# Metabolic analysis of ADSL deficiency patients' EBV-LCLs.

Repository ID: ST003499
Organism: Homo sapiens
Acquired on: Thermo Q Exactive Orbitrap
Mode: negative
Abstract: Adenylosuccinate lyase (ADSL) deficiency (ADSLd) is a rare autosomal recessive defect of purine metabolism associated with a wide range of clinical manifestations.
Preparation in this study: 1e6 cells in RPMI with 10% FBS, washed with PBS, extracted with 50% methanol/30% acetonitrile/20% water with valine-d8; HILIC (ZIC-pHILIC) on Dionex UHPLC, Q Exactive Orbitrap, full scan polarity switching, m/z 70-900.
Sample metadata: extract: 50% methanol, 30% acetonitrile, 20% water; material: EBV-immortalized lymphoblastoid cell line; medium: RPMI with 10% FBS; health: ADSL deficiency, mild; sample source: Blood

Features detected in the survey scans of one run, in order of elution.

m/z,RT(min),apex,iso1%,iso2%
219.158,4.83,5.8e4,-,-
115.040,4.86,4.1e5,6,-
125.900,4.86,1.8e5,-,-
219.186,4.86,1.1e5,-,-
96.985,4.86,9.2e4,-,-
98.025,4.90,3.9e5,-,-
80.917,4.90,2.8e5,-,-
203.067,4.90,2.4e5,-,-
102.056,4.92,6.8e5,-,-
103.999,4.92,5.0e5,-,-
78.919,4.92,2.6e5,-,-
322.009,4.92,1.6e5,-,-
232.026,4.92,6.0e4,-,-
121.051,4.94,3.0e5,-,-
137.036,4.94,1.6e5,-,-
157.025,4.94,1.5e5,-,-
188.036,4.94,9.7e4,-,-
269.249,4.94,5.1e4,-,-
239.093,4.96,5.3e4,-,-
113.036,5.00,1.1e5,-,-
95.980,5.03,4.7e5,-,-
154.947,5.03,4.1e5,-,-
76.970,5.03,3.4e5,-,-
145.025,5.05,6.3e4,-,-
172.062,5.05,4.9e4,-,-
116.929,5.07,6.7e5,-,-
73.030,5.07,4.7e5,-,-
80.917,5.07,2.8e5,-,-
125.900,5.09,1.8e5,-,-
177.088,5.09,6.5e4,-,-
140.978,5.11,1.2e5,-,-
132.030,5.11,7.3e4,-,-
94.978,5.11,6.4e4,-,-
208.098,5.11,5.9e4,-,-
154.051,5.11,5.4e4,-,-
377.983,5.13,8.2e4,-,-
290.030,5.13,7.6e4,-,-
219.210,5.13,6.3e4,-,-
115.040,5.15,4.2e5,-,-
128.072,5.15,7.6e4,-,-
73.030,5.19,4.6e5,7,-
219.206,5.21,5.2e4,-,-
170.090,5.24,5.4e4,-,-
203.083,5.26,6.2e5,12,-
206.950,5.26,1.5e5,-,-
103.999,5.28,4.4e5,-,-
400.868,5.28,1.3e5,-,-
283.078,5.28,1.3e5,-,-
225.065,5.28,6.2e4,-,-
180.067,5.32,8.5e4,-,-
214.022,5.32,7.0e4,-,-
96.960,5.32,6.7e4,-,-
173.057,5.32,5.2e4,-,-
272.922,5.34,8.1e4,-,-
72.009,5.34,5.9e4,-,-
102.056,5.36,6.6e5,-,-
117.929,5.36,9.0e4,-,-
139.076,5.36,5.2e4,-,-
114.936,5.38,1.3e5,-,-
259.130,5.38,5.8e4,-,-
313.931,5.40,1.2e5,-,-
80.012,5.43,4.0e5,-,-
96.977,5.43,3.4e5,-,-
180.034,5.43,1.3e5,-,-
194.940,5.43,6.8e4,-,-
78.919,5.45,2.7e5,-,-
334.897,5.45,2.0e5,-,-
195.906,5.45,1.4e5,-,-
192.911,5.45,5.7e4,-,-
219.190,5.45,5.4e4,-,-
125.900,5.47,1.8e5,-,-
173.957,5.49,3.1e5,-,-
94.978,5.49,6.7e4,-,-
102.056,5.51,6.6e5,-,-
228.932,5.51,5.3e5,-,-
73.030,5.51,4.8e5,-,-
76.970,5.51,3.4e5,-,-
121.041,5.51,7.8e4,-,-
211.098,5.51,6.0e4,-,-
219.206,5.51,5.1e4,-,-
272.884,5.53,1.6e5,-,-
312.012,5.53,1.2e5,-,-
312.915,5.53,1.0e5,-,-
199.007,5.53,9.9e4,-,-
272.019,5.53,5.0e4,-,-
294.904,5.55,2.1e5,-,-
310.903,5.55,5.7e4,-,-
78.919,5.57,3.2e5,-,-
159.041,5.57,2.9e5,-,-
268.925,5.57,8.3e4,-,-
99.020,5.57,6.9e4,-,-
220.083,5.57,6.6e4,-,-
235.954,5.59,1.9e5,-,-
125.900,5.59,1.7e5,-,-
93.019,5.59,8.0e4,-,-
115.040,5.62,4.0e5,-,-
226.761,5.62,6.8e4,-,-
102.056,5.64,6.7e5,-,-
139.976,5.64,7.6e4,-,-
234.922,5.64,5.2e4,-,-
174.955,5.66,2.1e5,-,-
233.924,5.66,7.7e4,-,-
174.962,5.66,5.7e4,-,-
80.917,5.68,4.9e5,-,-
146.082,5.68,1.0e5,-,-
76.970,5.70,3.1e5,-,-
160.849,5.70,5.5e4,-,-
128.035,5.72,4.2e5,-,-
243.062,5.72,3.1e5,11,-
97.030,5.72,6.8e4,-,-
130.087,5.74,6.5e5,-,-
105.019,5.74,1.9e5,-,-
219.186,5.74,1.1e5,-,-
268.740,5.74,6.9e4,-,-
160.949,5.74,5.3e4,-,-
78.919,5.76,5.9e5,-,-
98.025,5.76,4.0e5,-,-
222.765,5.76,3.3e5,-,-
224.763,5.76,2.6e5,-,-
187.098,5.76,1.3e5,-,-
219.141,5.76,6.2e4,-,-
210.114,5.76,5.0e4,-,-
220.767,5.78,1.4e5,-,-
80.917,5.81,7.2e5,-,-
171.078,5.81,5.8e4,-,-
252.884,5.83,3.6e5,-,-
300.009,5.83,9.7e4,-,-
222.098,5.83,8.7e4,-,-
132.030,5.83,7.2e4,-,-
258.982,5.85,5.0e4,-,-
254.882,5.87,3.7e5,-,-
76.970,5.87,3.3e5,-,-
206.047,5.87,1.8e5,-,-
302.007,5.87,1.0e5,-,-
332.860,5.87,1.0e5,-,-
134.973,5.87,8.4e4,-,-
156.943,5.87,7.0e4,-,-
163.897,5.87,6.4e4,-,-
258.782,5.87,6.1e4,-,-
140.919,5.89,4.1e5,-,-
142.917,5.89,3.9e5,-,-
200.024,5.89,2.1e5,-,-
171.848,5.89,2.1e5,-,-
165.894,5.89,6.7e4,-,-
191.104,5.89,6.4e4,-,-
244.906,5.91,6.9e4,-,-
169.850,5.93,6.8e5,-,-
149.046,5.93,3.8e5,-,-
330.862,5.93,8.9e4,-,-
266.741,5.93,8.1e4,-,-
249.782,5.93,7.3e4,-,-
83.036,5.93,5.8e4,-,-
73.030,5.95,4.8e5,-,-
167.852,5.95,4.7e5,-,-
186.077,5.95,6.8e4,-,-
84.009,5.99,7.0e5,-,-
103.999,5.99,4.8e5,-,-
124.116,5.99,1.2e5,-,-
115.040,6.02,4.4e5,-,-
298.087,6.02,3.2e5,-,-
271.234,6.02,1.8e5,-,-
204.088,6.02,7.8e4,-,-
72.993,6.02,5.0e4,-,-
123.116,6.04,4.5e5,-,-
164.114,6.04,1.6e5,-,-
208.104,6.04,9.7e4,-,-
381.204,6.04,7.9e4,-,-
260.129,6.04,7.3e4,-,-
146.966,6.06,3.1e5,-,-
124.109,6.06,8.6e4,-,-
73.030,6.08,4.8e5,-,-
307.167,6.08,7.8e4,-,-
116.960,6.08,6.6e4,-,-
277.145,6.08,5.5e4,-,-
263.183,6.08,5.5e4,-,-
269.140,6.08,5.5e4,-,-
115.921,6.08,4.9e4,-,-
123.116,6.10,4.3e5,-,-
96.977,6.10,3.2e5,-,-
212.024,6.10,1.7e5,-,-
219.186,6.10,1.1e5,-,-
125.119,6.10,9.5e4,-,-
204.913,6.10,7.7e4,-,-
336.051,6.10,6.8e4,-,-
270.079,6.10,6.4e4,-,-
376.044,6.10,5.8e4,-,-
94.984,6.10,5.7e4,-,-
211.061,6.10,5.2e4,-,-
224.093,6.10,5.0e4,-,-
262.145,6.12,9.5e4,-,-
125.900,6.14,4.1e5,-,-
127.897,6.14,1.8e5,-,-
124.117,6.14,1.6e5,-,-
219.164,6.14,1.2e5,-,-
124.118,6.14,1.0e5,-,-
135.024,6.14,6.1e4,-,-
94.984,6.14,5.2e4,-,-
283.155,6.14,5.2e4,-,-
132.868,6.16,6.0e5,-,-
76.970,6.16,3.2e5,-,-
